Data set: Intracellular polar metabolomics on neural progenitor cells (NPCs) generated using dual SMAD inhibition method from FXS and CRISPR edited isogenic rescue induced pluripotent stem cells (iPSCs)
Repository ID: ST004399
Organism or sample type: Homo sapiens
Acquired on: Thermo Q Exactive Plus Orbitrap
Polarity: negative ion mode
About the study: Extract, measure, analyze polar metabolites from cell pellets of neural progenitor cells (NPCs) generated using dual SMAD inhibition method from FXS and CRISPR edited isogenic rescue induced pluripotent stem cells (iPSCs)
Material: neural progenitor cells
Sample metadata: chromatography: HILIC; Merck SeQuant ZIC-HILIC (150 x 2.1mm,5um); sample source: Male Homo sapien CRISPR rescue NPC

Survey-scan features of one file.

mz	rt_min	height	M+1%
191.093	6.52	1.4e5	-
224.093	6.52	1.3e5	-
311.902	6.52	1.2e5	-
188.093	6.52	1.2e5	-
169.050	6.52	1.2e5	-
110.043	6.52	1.1e5	-
185.111	6.52	1.0e5	-
174.041	6.52	1.0e5	-
220.083	6.52	8.8e4	-
292.892	6.54	8.8e5	-
310.902	6.54	5.7e5	-
294.889	6.54	1.3e5	-
117.055	6.54	1.1e5	-
152.001	6.56	6.6e5	-
158.045	6.56	6.5e5	-
325.185	6.56	4.9e5	-
103.002	6.56	1.4e5	-
134.096	6.56	1.1e5	-
91.029	6.59	8.0e5	-
311.169	6.59	5.8e5	-
74.992	6.59	2.4e5	-
282.085	6.59	2.0e5	-
158.071	6.59	1.8e5	-
94.982	6.59	1.7e5	-
328.964	6.59	1.3e5	8
114.027	6.59	1.3e5	-
207.066	6.59	1.2e5	-
118.003	6.59	1.0e5	-
250.987	6.59	1.0e5	-
153.066	6.59	1.0e5	-
312.899	6.59	9.9e4	-
134.972	6.59	9.5e4	-
137.060	6.59	9.3e4	-
82.945	6.59	8.9e4	-
293.891	6.59	2.1e5	-
132.037	6.61	1.9e5	-
134.041	6.64	2.8e5	-
376.119	6.64	1.5e5	14
126.019	6.64	1.1e5	-
132.019	6.64	1.1e5	-
347.026	6.64	9.8e4	9
134.035	6.66	8.8e5	-
237.124	6.66	7.8e5	-
115.058	6.66	7.7e5	-
107.043	6.66	5.7e5	-
140.985	6.66	4.4e5	-
135.055	6.66	2.7e5	-
96.055	6.66	1.7e5	-
191.057	6.66	1.7e5	-
166.061	6.66	1.7e5	-
135.030	6.66	1.6e5	-
94.003	6.66	1.4e5	-
230.104	6.66	1.3e5	-
203.057	6.66	1.2e5	-
138.030	6.66	1.2e5	-
164.082	6.66	1.1e5	-
185.045	6.66	1.1e5	-
201.088	6.66	1.1e5	-
135.019	6.66	1.0e5	-
171.077	6.66	1.0e5	-
114.935	6.66	9.6e4	-
192.066	6.66	9.2e4	-
213.077	6.66	8.9e4	-
129.031	6.68	1.0e6	-
134.041	6.68	3.0e5	-
265.148	6.68	2.2e5	-
168.033	6.68	1.3e5	-
197.092	6.68	1.3e5	-
156.066	6.68	1.2e5	-
100.984	6.68	1.2e5	-
102.027	6.68	1.1e5	-
132.029	6.68	1.0e5	-
236.005	6.68	9.7e4	-
149.044	6.71	6.7e5	-
288.022	6.71	2.3e5	-
140.071	6.71	2.1e5	-
187.108	6.71	1.6e5	-
135.011	6.71	1.4e5	-
124.006	6.71	1.2e5	-
77.968	6.73	4.4e5	-
254.015	6.73	2.7e5	-
96.984	6.73	2.5e5	-
79.956	6.73	2.3e5	-
137.986	6.73	1.1e5	-
196.028	6.73	1.0e5	-
139.006	6.75	1.8e5	-
163.039	6.75	1.6e5	-
238.128	6.75	1.3e5	-
103.998	6.75	1.1e5	-
367.118	6.75	1.0e5	-
243.087	6.75	9.0e4	-
354.032	6.78	8.7e5	14
151.060	6.78	7.4e5	-
138.022	6.78	6.5e5	-
354.083	6.78	1.2e5	-
208.061	6.78	9.4e4	-
432.009	6.78	9.3e4	25
162.041	6.78	9.1e4	-
91.029	6.80	9.4e5	-
202.048	6.80	2.5e5	-
